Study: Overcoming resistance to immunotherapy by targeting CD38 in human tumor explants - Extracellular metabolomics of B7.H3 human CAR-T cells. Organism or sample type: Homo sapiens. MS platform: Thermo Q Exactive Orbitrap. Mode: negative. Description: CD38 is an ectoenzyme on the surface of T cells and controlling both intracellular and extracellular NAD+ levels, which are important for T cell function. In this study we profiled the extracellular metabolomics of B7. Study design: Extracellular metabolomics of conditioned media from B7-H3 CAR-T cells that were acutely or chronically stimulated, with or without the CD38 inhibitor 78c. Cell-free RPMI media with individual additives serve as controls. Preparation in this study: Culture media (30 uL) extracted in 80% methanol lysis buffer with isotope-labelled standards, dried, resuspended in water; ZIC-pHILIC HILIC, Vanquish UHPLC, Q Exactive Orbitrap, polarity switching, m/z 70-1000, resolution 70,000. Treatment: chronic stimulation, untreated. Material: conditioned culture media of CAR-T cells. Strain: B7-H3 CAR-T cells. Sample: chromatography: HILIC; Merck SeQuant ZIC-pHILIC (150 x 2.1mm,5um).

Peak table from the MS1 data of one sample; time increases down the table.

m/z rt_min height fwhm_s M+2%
228.141 4.49 2.6e5 20 -
329.093 4.51 9.4e5 53 -
408.105 4.51 6.0e5 15 -
725.194 4.51 5.2e5 38 -
132.012 4.51 3.9e5 29 -
455.075 4.51 3.6e5 26 -
351.076 4.51 2.8e5 31 -
307.140 4.51 2.7e5 26 -
157.014 4.51 2.6e5 30 -
310.120 4.51 2.6e5 60 -
232.924 4.53 1.3e6 5 -
543.109 4.53 1.1e6 14 -
353.048 4.53 9.4e5 6 -
117.019 4.53 8.8e5 10 -
296.100 4.53 7.6e5 16 -
154.947 4.53 7.0e5 22 -
144.103 4.53 5.9e5 22 -
143.976 4.53 5.0e5 24 -
163.062 4.53 4.8e5 17 -
292.890 4.53 2.7e5 8 -
437.213 4.53 2.6e5 28 -
155.082 4.55 6.4e5 10 -
211.024 4.55 5.1e5 11 -
228.138 4.56 4.9e5 38 -
215.067 4.56 3.0e5 37 -
389.058 4.58 4.0e5 49 -
202.072 4.60 5.5e5 37 -
349.077 4.60 4.2e5 31 -
177.040 4.60 3.5e5 31 -
112.055 4.60 2.6e5 15 -
225.040 4.62 3.8e5 24 -
199.072 4.62 2.6e5 38 -
243.050 4.64 2.1e6 24 -
95.980 4.64 1.3e6 324 -
236.092 4.64 1.2e6 34 -
145.014 4.64 9.5e5 24 -
117.055 4.64 9.1e5 33 -
113.048 4.64 4.8e5 15 -
164.058 4.64 4.3e5 28 -
309.022 4.64 3.9e5 20 -
115.070 4.66 1.2e6 16 -
96.977 4.66 8.1e5 227 -
210.040 4.66 7.6e5 18 -
151.003 4.66 7.5e5 24 -
477.051 4.66 5.3e5 21 -
157.087 4.66 5.2e5 36 -
433.061 4.66 2.5e5 22 -
227.019 4.68 9.3e5 28 -
115.003 4.68 9.2e5 26 -
399.023 4.68 9.2e5 14 -
315.035 4.68 5.0e5 26 -
391.014 4.68 4.7e5 18 -
443.063 4.68 4.3e5 11 -
240.051 4.68 2.7e5 25 -
353.048 4.70 1.1e6 8 -
269.030 4.70 5.4e5 25 -
506.150 4.70 2.7e5 15 -
499.138 4.72 4.9e5 17 -
110.975 4.74 2.7e6 17 -
85.029 4.74 1.1e6 21 -
288.044 4.74 9.7e5 24 -
176.028 4.74 7.3e5 26 -
169.014 4.74 6.4e5 28 -
244.083 4.74 5.1e5 31 -
219.106 4.76 2.5e6 39 -
509.077 4.76 1.3e6 22 -
117.019 4.76 1.2e6 28 -
99.008 4.76 7.4e5 20 -
163.112 4.76 6.6e5 204 -
463.084 4.76 5.6e5 16 -
183.029 4.76 4.0e5 21 -
628.182 4.76 4.0e5 18 -
121.052 4.76 3.6e5 9 -
241.082 4.76 3.5e5 36 -
155.002 4.76 2.9e5 17 -
187.024 4.76 2.6e5 20 -
165.040 4.78 5.5e5 18 -
312.108 4.78 3.9e5 15 -
145.070 4.78 2.8e5 42 -
164.064 4.79 1.3e6 7 -
195.049 4.79 4.4e5 24 -
196.052 4.79 3.8e5 34 -
244.099 4.79 3.5e5 22 -
153.019 4.79 3.4e5 33 -
154.062 4.79 2.6e5 24 -
270.061 4.79 2.5e5 68 -
309.117 4.81 2.4e6 56 -
101.024 4.81 1.6e6 23 -
189.004 4.81 8.5e5 37 -
541.112 4.81 7.2e5 37 -
307.135 4.81 5.1e5 54 -
150.056 4.81 5.0e5 34 -
128.054 4.81 2.5e5 51 -
570.212 4.83 9.2e5 37 -
221.030 4.83 8.4e5 30 -
573.139 4.83 7.5e5 33 -
164.081 4.83 6.0e5 18 -
83.014 4.83 4.3e5 14 -
706.215 4.83 3.8e5 20 -
201.040 4.83 3.8e5 48 -
135.029 4.83 3.4e5 21 -
143.035 4.83 3.2e5 34 -
281.098 4.83 2.7e5 24 -
218.054 4.83 2.7e5 25 -
678.236 4.83 2.6e5 14 -
221.066 4.85 1.2e6 34 -
217.035 4.85 9.3e5 24 -
265.043 4.85 7.4e5 17 -
244.065 4.85 7.0e5 18 -
323.106 4.85 6.4e5 26 -
258.076 4.85 6.0e5 18 -
350.036 4.85 3.6e5 22 -
525.066 4.85 3.3e5 26 -
465.099 4.85 3.2e5 10 -
164.077 4.87 1.3e6 14 -
353.048 4.87 1.1e6 5 -
307.126 4.87 9.1e5 41 -
265.074 4.87 8.5e5 38 -
192.048 4.87 8.0e5 30 -
641.154 4.87 6.8e5 29 -
322.076 4.87 6.2e5 39 -
258.007 4.87 5.1e5 14 -
76.779 4.87 3.1e5 53 -
138.075 4.87 2.7e5 41 -
343.088 4.87 2.6e5 29 -
164.014 4.87 2.6e5 13 -
454.065 4.89 1.5e6 18 -
171.029 4.89 8.6e5 28 -
141.019 4.89 5.9e5 36 -
156.075 4.89 5.1e5 16 -
161.009 4.89 4.2e5 17 -
153.030 4.89 4.0e5 25 -
158.061 4.89 3.4e5 49 -
409.128 4.89 3.0e5 17 -
595.171 4.91 2.6e6 14 -
125.024 4.91 1.3e6 28 -
478.065 4.91 9.6e5 18 -
408.140 4.91 8.6e5 13 -
204.063 4.91 8.2e5 16 -
113.024 4.91 6.7e5 44 -
546.153 4.91 6.5e5 21 -
306.057 4.91 4.6e5 13 -
312.094 4.91 4.4e5 28 -
451.026 4.91 4.1e5 33 -
279.038 4.91 4.0e5 13 -
253.074 4.91 3.9e5 26 -
659.221 4.91 3.8e5 22 -
317.051 4.91 3.5e5 29 -
102.056 4.91 3.3e5 61 -
351.132 4.91 3.1e5 16 -
165.068 4.93 8.3e5 15 -
410.087 4.93 8.2e5 15 -
233.092 4.93 6.3e5 26 -
434.087 4.93 6.0e5 16 -
231.044 4.93 3.9e5 33 -
323.139 4.93 3.2e5 16 -
479.159 4.93 2.8e5 17 -
137.072 4.95 2.1e6 16 -
112.040 4.95 1.9e6 38 -
173.095 4.95 1.5e6 17 -
164.064 4.95 1.4e6 15 -
307.093 4.95 1.2e6 53 -
307.097 4.95 1.1e6 53 -
110.024 4.95 9.8e5 20 -
745.223 4.95 3.9e5 15 -
164.061 4.95 3.4e5 16 -
185.056 4.95 3.3e5 49 -
393.112 4.97 1.9e6 26 -
190.087 4.97 8.5e5 25 -
273.072 4.97 8.0e5 46 -
274.127 4.97 7.1e5 57 -
208.061 4.97 5.0e5 26 -
518.126 4.99 1.9e6 22 -
353.048 4.99 1.1e6 5 -
542.127 4.99 1.0e6 21 -
192.066 4.99 6.0e5 18 -
162.056 4.99 4.2e5 37 -
258.061 5.01 1.6e6 33 -
266.118 5.01 4.4e5 20 -
244.118 5.01 3.9e5 40 -
192.013 5.01 3.3e5 31 -
91.040 5.02 2.5e6 3 -
245.077 5.02 2.0e6 17 -
145.052 5.04 2.7e5 21 -
188.986 5.06 1.0e6 21 -
277.056 5.08 3.2e5 33 -
133.050 5.08 2.9e5 39 -
132.996 5.10 1.7e6 3 -
142.051 5.10 1.6e6 47 -
644.250 5.10 8.5e5 29 -
130.051 5.10 8.3e5 34 -
173.009 5.10 7.9e5 28 -
144.030 5.10 5.8e5 54 -
135.045 5.10 3.1e5 34 -
197.009 5.12 6.3e5 26 -
228.051 5.12 6.1e5 45 -
317.068 5.12 6.0e5 14 -
435.063 5.12 4.3e5 11 -
232.118 5.12 3.0e5 38 -
147.066 5.12 2.8e5 16 -
